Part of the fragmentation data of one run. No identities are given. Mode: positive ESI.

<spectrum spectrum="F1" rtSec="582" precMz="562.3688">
<mz_values>562.369 560.860 560.372 559.861 559.421 559.363 537.359 519.219 444.785 391.784 368.293 346.731 334.863 327.217 293.888 173.064 147.113 134.086</mz_values>
<intensity_values>100 1 1 3 1 1 1 2 1 1 1 1 1 2 1 1 2 1</intensity_values>
</spectrum>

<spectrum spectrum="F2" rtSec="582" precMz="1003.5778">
<mz_values>1003.575 661.297 660.294 659.286 368.278 367.277 302.885</mz_values>
<intensity_values>10 9 52 100 6 11 5</intensity_values>
</spectrum>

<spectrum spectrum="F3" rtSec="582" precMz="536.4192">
<mz_values>536.415 534.339 516.275 497.280 496.279 364.776 364.273 348.080 345.241 327.224 327.196 229.152 223.050 147.117 112.032 102.066</mz_values>
<intensity_values>32 38 60 27 26 35 100 38 48 37 63 36 35 32 69 38</intensity_values>
</spectrum>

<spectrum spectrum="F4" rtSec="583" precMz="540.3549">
<mz_values>540.356 538.838 538.369 537.853 537.347 530.389 529.857 510.002 507.506 492.513 456.738 443.905 441.340 390.348 364.775 267.156</mz_values>
<intensity_values>100 2 2 3 4 2 1 2 2 2 2 2 2 2 2 2</intensity_values>
</spectrum>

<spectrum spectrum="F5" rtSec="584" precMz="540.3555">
<mz_values>540.357 538.630 538.398 538.354 537.854 537.350 529.380 522.505 507.491 495.725 453.820 449.205 442.684 442.499 438.847 395.482 368.096 292.900</mz_values>
<intensity_values>100 1 1 3 2 2 1 1 1 1 1 1 1 1 1 1 1 1</intensity_values>
</spectrum>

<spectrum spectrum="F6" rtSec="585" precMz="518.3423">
<mz_values>518.342 516.835 516.407 516.337 515.852 515.407 515.340 473.127 454.201 448.827 430.826 427.888 420.840 419.884 402.841 381.275 239.296 233.062</mz_values>
<intensity_values>100 3 3 6 3 3 5 4 4 3 4 4 3 4 4 4 4 4</intensity_values>
</spectrum>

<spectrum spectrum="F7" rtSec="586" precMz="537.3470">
<mz_values>537.352 529.368 518.330 417.239 313.261</mz_values>
<intensity_values>100 45 39 66 61</intensity_values>
</spectrum>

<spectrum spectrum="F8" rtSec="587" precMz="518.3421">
<mz_values>518.344 516.343 516.210 515.837 515.341 506.774 493.319 449.184 437.718 433.816 428.836 381.273 380.022 323.222 321.118 277.089 274.932 236.906</mz_values>
<intensity_values>100 2 1 4 7 1 1 1 1 1 1 1 1 1 1 1 1 1</intensity_values>
</spectrum>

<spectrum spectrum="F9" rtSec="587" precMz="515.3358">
<mz_values>515.334 500.787 493.812 416.841 347.153 260.913 255.306</mz_values>
<intensity_values>100 20 27 27 31 27 27</intensity_values>
</spectrum>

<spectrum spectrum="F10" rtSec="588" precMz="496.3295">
<mz_values>496.329 494.320 493.824 493.331 481.804 448.159 430.029 411.821 401.674 387.963 381.278 361.259 352.868 321.214 311.872 254.890 224.930 161.090</mz_values>
<intensity_values>100 7 9 10 3 3 3 3 4 3 3 3 5 3 4 3 3 3</intensity_values>
</spectrum>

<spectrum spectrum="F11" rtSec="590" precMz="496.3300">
<mz_values>496.330 494.560 494.321 493.814 493.319 444.395 433.355 430.833 429.349 428.853 424.834 380.355 356.846 346.738 334.866 287.193 272.135 232.127</mz_values>
<intensity_values>100 2 2 6 7 2 2 2 2 2 2 2 2 2 2 2 2 2</intensity_values>
</spectrum>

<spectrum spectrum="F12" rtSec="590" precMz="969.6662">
<mz_values>969.663</mz_values>
<intensity_values>100</intensity_values>
</spectrum>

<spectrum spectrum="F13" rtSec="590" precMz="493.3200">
<mz_values>493.318 485.859 485.330 473.831 468.190 463.827 450.813 446.851 402.850 382.257 363.769 303.885</mz_values>
<intensity_values>100 50 61 75 71 89 59 51 49 77 85 75</intensity_values>
</spectrum>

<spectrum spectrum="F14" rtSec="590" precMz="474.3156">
<mz_values>474.317 472.364 471.805 471.297 290.695 269.282 177.112 172.117 155.102</mz_values>
<intensity_values>100 6 5 8 5 5 4 3 4</intensity_values>
</spectrum>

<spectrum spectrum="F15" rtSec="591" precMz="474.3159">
<mz_values>474.318 472.358 471.812 471.362 471.312 398.865 395.753 383.974 346.246 342.029 331.210 328.225 313.199 295.194 200.926 172.116 132.985 116.054</mz_values>
<intensity_values>100 4 7 7 10 3 2 3 2 3 5 2 4 4 3 6 3 5</intensity_values>
</spectrum>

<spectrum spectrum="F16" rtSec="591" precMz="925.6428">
<mz_values>925.642 924.000 923.011 922.000 553.230</mz_values>
<intensity_values>100 3 15 21 3</intensity_values>
</spectrum>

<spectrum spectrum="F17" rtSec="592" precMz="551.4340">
<mz_values>551.439 495.913 422.855 422.347 413.844 413.346 404.840 404.336 349.233 332.223 331.217 314.210 313.205 303.237 295.194 294.229 285.227 257.245</mz_values>
<intensity_values>28 25 19 44 39 29 18 21 19 20 80 25 100 13 75 26 14 15</intensity_values>
</spectrum>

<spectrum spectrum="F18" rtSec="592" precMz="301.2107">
<mz_values>301.212 276.261 275.253 259.252 258.252 257.249 240.241 239.232 212.925 134.102 97.101 88.982</mz_values>
<intensity_values>100 9 8 7 45 8 15 7 5 6 6 6</intensity_values>
</spectrum>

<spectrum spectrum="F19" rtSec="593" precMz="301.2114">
<mz_values>301.212 276.268 275.258 259.255 258.253 257.248 256.898 240.242 239.260 230.111 188.170 123.116 91.054 66.089</mz_values>
<intensity_values>100 4 10 7 40 19 4 7 5 5 4 4 6 6</intensity_values>
</spectrum>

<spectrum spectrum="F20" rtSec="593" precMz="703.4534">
<mz_values>703.455 661.283 660.281 659.290 638.417 569.376 565.515 564.510 563.501 553.510 552.509 551.502 338.274 337.270 331.214 239.234 184.074 137.136</mz_values>
<intensity_values>100 3 2 6 2 2 3 2 4 2 4 20 2 2 1 2 12 2</intensity_values>
</spectrum>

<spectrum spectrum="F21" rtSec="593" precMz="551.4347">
<mz_values>551.442 422.851 422.350 421.740 414.352 413.846 413.347 349.227 332.221 331.216 314.208 313.205 303.239 296.197 295.195 294.232 258.253 257.249</mz_values>
<intensity_values>19 16 20 9 18 20 32 9 30 97 33 100 8 24 56 16 10 17</intensity_values>
</spectrum>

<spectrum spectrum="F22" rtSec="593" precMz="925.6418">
<mz_values>925.641 924.092 924.019 923.100 923.021 922.007 921.093 845.613 676.937 541.858 339.292 296.083 177.094</mz_values>
<intensity_values>100 3 3 3 14 25 5 3 5 4 3 4 3</intensity_values>
</spectrum>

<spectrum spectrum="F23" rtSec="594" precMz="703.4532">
<mz_values>703.456 660.289 659.284 570.386 565.524 564.503 563.502 553.500 552.508 551.503 419.182 337.269 239.239 184.074 125.131 125.000 119.086 109.100</mz_values>
<intensity_values>100 2 1 1 1 2 2 1 4 12 2 1 3 22 2 2 1 2</intensity_values>
</spectrum>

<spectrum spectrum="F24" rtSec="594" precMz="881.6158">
<mz_values>881.615 846.639 845.612 754.526 686.725 625.450 565.029 349.213</mz_values>
<intensity_values>100 2 5 3 3 2 3 3</intensity_values>
</spectrum>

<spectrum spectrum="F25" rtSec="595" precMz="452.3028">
<mz_values>452.303 450.801 449.804 449.290 422.361 405.341 404.877 339.175 329.682 321.758 321.251 313.198 303.244 285.228 257.249</mz_values>
<intensity_values>100 2 5 2 2 3 3 2 2 3 3 3 2 4 3</intensity_values>
</spectrum>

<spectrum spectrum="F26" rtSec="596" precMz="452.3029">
<mz_values>452.302 449.793 449.337 449.294 428.271 427.276 417.158 413.687 413.349 372.687 359.262 332.852 299.897 295.193 288.897 218.102 216.034</mz_values>
<intensity_values>100 5 6 6 4 5 5 5 4 6 3 5 5 4 6 6 6</intensity_values>
</spectrum>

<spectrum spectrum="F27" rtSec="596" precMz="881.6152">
<mz_values>881.613 753.980 681.429 576.760</mz_values>
<intensity_values>100 3 2 4</intensity_values>
</spectrum>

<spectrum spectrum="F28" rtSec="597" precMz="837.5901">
<mz_values>837.587 775.703</mz_values>
<intensity_values>100 3</intensity_values>
</spectrum>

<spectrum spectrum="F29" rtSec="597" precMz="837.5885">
<mz_values>837.591 835.648 744.221 724.653 703.445 386.826 317.141 184.069</mz_values>
<intensity_values>100 1 1 1 2 1 1 1</intensity_values>
</spectrum>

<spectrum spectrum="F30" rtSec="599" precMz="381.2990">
<mz_values>381.298 379.793 379.291 378.790 378.287 360.248 359.247 342.238 341.237 324.228 323.227 246.164 245.158 223.049 149.013 131.001 114.024 112.027</mz_values>
<intensity_values>100 6 17 34 20 6 10 8 17 4 14 4 18 9 8 20 4 27</intensity_values>
</spectrum>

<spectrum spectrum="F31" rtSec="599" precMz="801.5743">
<mz_values>801.575 757.580 756.574 755.567 444.269 443.268 415.271 398.268 397.264 360.250 359.247 343.241 342.239 341.236 324.226 323.226 184.073 177.002</mz_values>
<intensity_values>40 8 18 38 42 100 12 8 17 16 73 7 21 95 17 74 8 7</intensity_values>
</spectrum>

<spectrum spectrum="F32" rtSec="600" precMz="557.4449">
<mz_values>557.442 415.272 379.792 379.292 378.790 378.290 359.247 341.235 323.225 245.159 223.049 112.028</mz_values>
<intensity_values>23 8 4 14 46 100 4 6 4 29 19 24</intensity_values>
</spectrum>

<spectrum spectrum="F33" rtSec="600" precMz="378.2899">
<mz_values>378.291 360.247 359.248 343.243 342.242 341.234 324.228 323.223 246.164 245.159 227.054 224.050 223.049 167.022 149.011 131.001 121.034 112.027</mz_values>
<intensity_values>100 1 7 1 2 7 1 6 1 9 1 1 10 1 3 6 1 17</intensity_values>
</spectrum>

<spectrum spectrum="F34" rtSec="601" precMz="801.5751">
<mz_values>801.572 799.570 757.575 756.575 755.566 681.531 445.271 444.273 443.267 415.272 398.263 397.258 360.249 359.245 342.239 341.236 324.228 323.227</mz_values>
<intensity_values>35 10 7 13 27 7 7 28 100 9 10 14 12 53 22 63 12 49</intensity_values>
</spectrum>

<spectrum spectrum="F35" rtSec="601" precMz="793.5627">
<mz_values>793.565 791.560 790.563 616.414 568.468 440.291 415.272 398.285 397.253 352.221 341.275 341.240 323.229 246.135 185.082 184.078</mz_values>
<intensity_values>100 2 6 2 2 2 3 2 1 2 2 2 4 2 2 4</intensity_values>
</spectrum>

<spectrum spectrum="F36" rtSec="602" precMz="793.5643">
<mz_values>793.562 791.559 790.555 651.564 648.679 612.992 568.417 395.840 358.841 324.215 323.234 311.268 195.131 184.072 125.009</mz_values>
<intensity_values>100 8 10 3 3 4 3 5 4 4 4 4 5 11 3</intensity_values>
</spectrum>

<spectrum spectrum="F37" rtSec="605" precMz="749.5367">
<mz_values>749.539 747.565 747.504 746.567 626.762 577.534 519.290 467.201 449.205 382.289 335.277 299.251 295.200 185.079 184.073 127.166</mz_values>
<intensity_values>100 2 2 2 3 4 3 2 2 3 2 2 2 2 7 3</intensity_values>
</spectrum>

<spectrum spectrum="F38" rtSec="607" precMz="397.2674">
<mz_values>387.298 379.796 379.293 378.791 378.289 360.250 359.246 342.237 341.239 324.227 323.223 245.156 226.154 223.050 149.012 131.002 112.027 109.103</mz_values>
<intensity_values>4 4 17 38 100 6 11 5 14 3 10 5 3 12 4 7 11 3</intensity_values>
</spectrum>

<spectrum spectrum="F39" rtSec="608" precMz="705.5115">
<mz_values>705.508 703.537 703.454 654.814 552.502 551.502 530.391 529.882 239.237 204.096 184.072 121.012</mz_values>
<intensity_values>100 5 55 5 6 16 5 6 7 6 21 5</intensity_values>
</spectrum>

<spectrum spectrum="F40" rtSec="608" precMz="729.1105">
<mz_values>577.517 551.460 550.954 550.453 549.955 549.452 417.304 401.294 400.295 399.291 371.300 370.803 370.300 341.309 238.169 237.169 207.069 184.070</mz_values>
<intensity_values>13 13 34 38 78 100 13 14 16 24 49 37 80 11 11 52 16 11</intensity_values>
</spectrum>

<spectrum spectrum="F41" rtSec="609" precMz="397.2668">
<mz_values>397.270 380.287 379.293 378.792 378.289 360.247 359.247 342.241 341.237 323.223 245.156 223.050 149.010 131.000 112.028</mz_values>
<intensity_values>3 3 14 40 100 4 6 3 11 11 6 14 4 7 11</intensity_values>
</spectrum>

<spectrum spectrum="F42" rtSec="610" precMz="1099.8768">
<mz_values>1082.856 743.568 742.571 741.568 476.315 457.301 403.277 402.275 401.270 364.255 363.259 359.314 341.309 267.271 249.251 165.164 135.008 109.098</mz_values>
<intensity_values>8 30 77 100 6 10 6 19 54 7 26 14 20 19 6 6 16 11</intensity_values>
</spectrum>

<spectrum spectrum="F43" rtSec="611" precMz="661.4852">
<mz_values>661.484 576.417 525.523 521.487 481.062 389.904 381.323 350.250 313.274 299.260 121.102</mz_values>
<intensity_values>100 3 3 5 3 4 3 5 6 5 3</intensity_values>
</spectrum>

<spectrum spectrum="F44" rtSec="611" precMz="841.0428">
<mz_values>841.039 756.058 663.904 663.406 577.417 576.922 576.406 479.797 465.248 464.239 463.235 416.292 397.261 378.801 359.242 352.950 341.226 323.225</mz_values>
<intensity_values>100 6 8 5 5 6 6 7 5 8 13 6 11 6 11 7 7 5</intensity_values>
</spectrum>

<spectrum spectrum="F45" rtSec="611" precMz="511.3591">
<mz_values>511.361 467.249 465.247 462.755 381.294 380.292 379.280 378.282 275.152 93.075</mz_values>
<intensity_values>100 5 19 5 4 6 6 7 6 6</intensity_values>
</spectrum>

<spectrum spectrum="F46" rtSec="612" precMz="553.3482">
<mz_values>553.350 551.686 551.349 433.294 415.274 378.793 378.290 371.306 359.246 341.307 341.235 323.225 254.163 245.157 226.142 224.046 223.049 112.025</mz_values>
<intensity_values>42 8 11 5 15 21 100 8 12 7 13 11 6 30 5 4 13 8</intensity_values>
</spectrum>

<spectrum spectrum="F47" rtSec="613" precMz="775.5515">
<mz_values>775.556 773.426 709.794 598.401 597.914 594.901 594.484 594.414 415.185 414.272 413.268 184.078</mz_values>
<intensity_values>100 6 9 8 7 6 8 5 9 6 8 14</intensity_values>
</spectrum>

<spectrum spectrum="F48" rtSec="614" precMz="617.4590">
<mz_values>617.460 601.196 553.666 553.210 543.225 528.238 443.269 437.692 365.098 359.243 342.246 341.236 332.237 328.387 323.224 257.172 245.127 237.141</mz_values>
<intensity_values>100 2 2 2 2 2 3 2 2 2 3 3 2 2 1 2 2 2</intensity_values>
</spectrum>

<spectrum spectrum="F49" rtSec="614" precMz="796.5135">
<mz_values>796.514 794.584 793.544 782.541 755.575 681.529 465.269 461.274 444.287 443.267 441.296 415.266 397.262 359.248 342.255 341.239 323.226 184.075</mz_values>
<intensity_values>100 4 5 3 5 6 4 4 5 20 4 12 9 3 4 7 4 6</intensity_values>
</spectrum>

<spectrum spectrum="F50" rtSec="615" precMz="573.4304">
<mz_values>573.434 569.918 558.660 535.217 527.872 527.209 460.820 455.833 443.272 411.272 395.257 391.298 378.298 360.249 350.891 221.111 189.062 114.025</mz_values>
<intensity_values>100 3 3 4 4 5 3 4 4 4 3 3 7 3 4 4 4 4</intensity_values>
</spectrum>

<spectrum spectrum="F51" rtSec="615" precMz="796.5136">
<mz_values>796.514 794.568 793.991 774.812 766.146 636.086 578.648 506.567 477.995 443.273 415.273 397.270 382.296 366.145 359.251 323.217 319.852 186.072</mz_values>
<intensity_values>100 5 4 3 3 3 3 3 3 13 3 3 3 4 3 6 3 3</intensity_values>
</spectrum>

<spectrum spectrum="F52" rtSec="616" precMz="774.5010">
<mz_values>774.503 772.492 763.148 413.271 300.909 216.142</mz_values>
<intensity_values>100 4 6 8 5 6</intensity_values>
</spectrum>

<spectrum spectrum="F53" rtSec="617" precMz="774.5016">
<mz_values>774.502 772.529 772.003 771.479 771.437 770.881 695.124 625.510 595.202 588.786 538.244 479.819 415.261 414.272 413.267 232.136 184.074</mz_values>
<intensity_values>100 2 3 2 1 2 1 1 2 2 2 2 1 1 2 2 4</intensity_values>
</spectrum>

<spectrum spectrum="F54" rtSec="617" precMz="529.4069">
<mz_values>529.407 527.653 514.985 514.650 510.652 509.669 509.310 488.792 471.225 177.113</mz_values>
<intensity_values>100 6 12 6 6 5 6 4 4 5</intensity_values>
</spectrum>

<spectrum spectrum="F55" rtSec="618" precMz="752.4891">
<mz_values>752.485 750.495 749.960 697.468 694.882 600.518 599.498 598.285 578.523 577.521 571.469 549.485 429.323 391.774 362.271 322.039 207.998 166.092</mz_values>
<intensity_values>100 1 2 2 1 2 2 1 2 1 3 1 2 2 1 1 2 1</intensity_values>
</spectrum>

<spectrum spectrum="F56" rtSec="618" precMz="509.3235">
<mz_values>509.321 507.312 471.101 465.249 463.793 428.841 344.069 323.861 302.883 273.159</mz_values>
<intensity_values>100 10 5 6 6 6 6 7 6 6</intensity_values>
</spectrum>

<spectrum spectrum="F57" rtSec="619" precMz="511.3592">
<mz_values>511.359 509.655 509.321 509.261 471.117 465.241 379.810 166.087 155.101 124.085</mz_values>
<intensity_values>55 71 100 5 3 8 5 4 4 5</intensity_values>
</spectrum>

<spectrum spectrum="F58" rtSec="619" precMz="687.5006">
<mz_values>687.497 685.498 684.413 603.448 551.511 547.521 331.750 184.072</mz_values>
<intensity_values>100 10 4 3 3 3 4 10</intensity_values>
</spectrum>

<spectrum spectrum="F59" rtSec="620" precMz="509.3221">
<mz_values>509.320 507.310 501.952 469.523 464.816 449.199 447.185 419.263 393.797 372.056 342.883 323.854 310.278 302.892 299.139 287.198 233.064 133.085</mz_values>
<intensity_values>100 13 8 7 6 6 6 5 5 6 5 7 7 4 6 6 9 7</intensity_values>
</spectrum>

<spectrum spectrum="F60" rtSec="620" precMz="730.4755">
<mz_values>730.473 728.526 727.999 727.423 726.509 670.424 579.507 578.516 577.516 573.483 551.854 551.504 265.264 185.079 184.073</mz_values>
<intensity_values>100 10 5 2 4 3 4 9 11 4 4 3 3 3 21</intensity_values>
</spectrum>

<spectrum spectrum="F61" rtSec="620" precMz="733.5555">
<mz_values>733.559 731.973 731.845 731.474 730.974 730.818 730.470 717.217 579.531 578.515 577.518 438.231 185.077 184.072</mz_values>
<intensity_values>10 15 4 46 100 4 87 3 3 10 7 3 5 16</intensity_values>
</spectrum>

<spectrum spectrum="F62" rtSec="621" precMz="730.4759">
<mz_values>730.476 728.969 728.774 728.510 727.988 715.107 578.522 577.519 574.485 573.489 552.501 551.501 337.278 185.076 184.074 178.023 133.090 120.971</mz_values>
<intensity_values>100 1 1 1 2 1 2 3 1 1 1 2 1 1 8 1 1 1</intensity_values>
</spectrum>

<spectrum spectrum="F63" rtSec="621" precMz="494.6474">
<mz_values>493.062 492.979 492.289 469.687 457.122 446.849 300.897 237.116 233.082</mz_values>
<intensity_values>42 100 34 30 30 27 46 38 31</intensity_values>
</spectrum>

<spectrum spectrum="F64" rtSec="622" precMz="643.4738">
<mz_values>643.476 640.403 392.868</mz_values>
<intensity_values>100 3 3</intensity_values>
</spectrum>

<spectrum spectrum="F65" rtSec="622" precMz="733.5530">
<mz_values>733.556 731.978 731.478 730.978 730.683 730.476 578.516 577.514 184.074</mz_values>
<intensity_values>7 26 41 100 3 84 4 5 8</intensity_values>
</spectrum>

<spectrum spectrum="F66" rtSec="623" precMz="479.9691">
<mz_values>479.972 478.303 477.965 477.201 468.135 443.274 441.115 395.359 388.889 155.099</mz_values>
<intensity_values>100 26 32 9 8 9 5 7 7 8</intensity_values>
</spectrum>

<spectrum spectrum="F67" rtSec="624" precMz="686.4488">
<mz_values>686.451 684.494 683.944 664.705 658.756 642.435 591.787 560.345 415.233 403.214 325.245 265.170 242.045 221.138 184.074 177.110 148.009 133.083</mz_values>
<intensity_values>100 5 4 3 2 2 2 2 2 2 2 2 2 3 6 2 2 5</intensity_values>
</spectrum>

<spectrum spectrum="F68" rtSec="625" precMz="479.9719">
<mz_values>479.973 478.301 477.967 463.371 403.055 395.801 384.680 381.749 359.257 344.081 341.237 311.911</mz_values>
<intensity_values>100 18 23 7 7 7 8 7 5 6 8 6</intensity_values>
</spectrum>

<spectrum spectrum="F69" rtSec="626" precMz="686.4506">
<mz_values>686.450 684.497 683.940 683.433 184.071</mz_values>
<intensity_values>100 1 1 1 1</intensity_values>
</spectrum>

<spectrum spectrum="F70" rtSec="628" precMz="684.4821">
<mz_values>682.471 628.287 299.262 166.090 148.879</mz_values>
<intensity_values>70 98 73 100 98</intensity_values>
</spectrum>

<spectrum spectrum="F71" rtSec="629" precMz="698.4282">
<mz_values>695.927 695.433 674.419 673.430 672.922 672.415 666.444 665.935 665.433 664.937 664.437 659.311 650.915 650.413 628.909 232.076 184.073 144.109</mz_values>
<intensity_values>13 7 9 9 27 40 8 29 61 86 100 8 8 7 7 7 33 8</intensity_values>
</spectrum>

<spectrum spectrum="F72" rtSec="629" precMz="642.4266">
<mz_values>642.424 639.921 639.426 598.805 199.124 177.116 137.108 133.089</mz_values>
<intensity_values>100 3 4 3 7 8 4 3</intensity_values>
</spectrum>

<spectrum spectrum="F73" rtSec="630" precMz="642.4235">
<mz_values>642.425 639.930 639.413</mz_values>
<intensity_values>100 1 1</intensity_values>
</spectrum>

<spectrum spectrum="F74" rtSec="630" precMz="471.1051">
<mz_values>471.104 469.365 469.299 468.364 456.930 456.296 455.965 450.954 428.840 288.029 286.039 174.115 173.115 172.114 128.141 116.053</mz_values>
<intensity_values>100 6 6 9 7 7 7 7 5 5 5 7 5 29 11 21</intensity_values>
</spectrum>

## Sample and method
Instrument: maXis
Study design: Subgingival and supragingival biofilms from adults with chronic periodontitis were sampled before and after a sodium hypochlorite or water rinse. Metabolite profiles were measured by LC-MS/MS and related to pocket depth and treatment over three visits.
Method: C18 reversed-phase UPLC, maXis Q-TOF, positive ESI
Clinical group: chronic periodontitis
Time: baseline (visit 1)
Project: Periodontitis
Keywords: periodontitis
MassIVE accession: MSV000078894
